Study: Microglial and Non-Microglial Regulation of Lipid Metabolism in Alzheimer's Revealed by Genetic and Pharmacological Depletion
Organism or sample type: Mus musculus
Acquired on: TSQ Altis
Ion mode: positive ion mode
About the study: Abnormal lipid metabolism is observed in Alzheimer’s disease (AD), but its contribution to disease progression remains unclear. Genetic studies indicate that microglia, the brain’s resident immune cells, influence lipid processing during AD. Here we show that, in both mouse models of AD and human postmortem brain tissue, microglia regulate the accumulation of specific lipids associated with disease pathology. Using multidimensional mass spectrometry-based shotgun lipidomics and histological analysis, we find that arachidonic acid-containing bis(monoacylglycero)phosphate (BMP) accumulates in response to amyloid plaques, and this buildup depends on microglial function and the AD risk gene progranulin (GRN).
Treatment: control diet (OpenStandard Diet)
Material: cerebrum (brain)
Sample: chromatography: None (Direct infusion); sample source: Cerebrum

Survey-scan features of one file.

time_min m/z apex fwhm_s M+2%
0.03 299.1 5.6e5 4 -
0.03 549.3 1.4e5 5 -
0.05 291.1 1.3e6 5 -
0.05 293.1 7.8e5 4 -
0.05 295.1 3.3e5 4 -
0.05 274.1 2.7e5 4 -
0.05 165.1 2.3e5 4 -
0.05 439.2 2.0e5 4 -
0.05 165.9 1.7e5 4 -
0.06 263.1 5.8e5 5 -
0.06 265.1 3.6e5 6 -
0.06 422.3 2.4e5 4 -
0.06 478.3 1.8e5 4 -
0.06 266.1 1.3e5 6 -
0.06 479.2 1.0e5 4 -
0.06 552.4 8.0e4 7 -
0.06 480.3 7.9e4 4 -
0.06 579.5 6.6e4 5 -
0.06 481.1 6.5e4 7 -
0.06 599.1 5.3e4 5 -
0.08 448.3 3.2e5 4 -
0.08 384.1 2.9e5 4 -
0.08 510.3 2.9e5 4 -
0.08 385.2 2.9e5 4 -
0.08 421.2 2.6e5 4 -
0.08 423.2 2.2e5 5 -
0.08 449.2 2.0e5 4 -
0.08 524.3 1.2e5 4 -
0.08 388.1 1.2e5 4 -
0.08 568.3 1.1e5 4 -
0.08 383.2 1.0e5 4 -
0.08 582.3 1.0e5 5 -
0.08 463.1 1.0e5 4 -
0.08 420.2 9.2e4 4 -
0.08 528.3 8.9e4 4 -
0.08 539.1 8.7e4 3 -
0.08 415.7 8.7e4 5 -
0.08 595.3 8.4e4 10 -
0.08 415.1 8.4e4 4 -
0.08 368.2 8.3e4 3 -
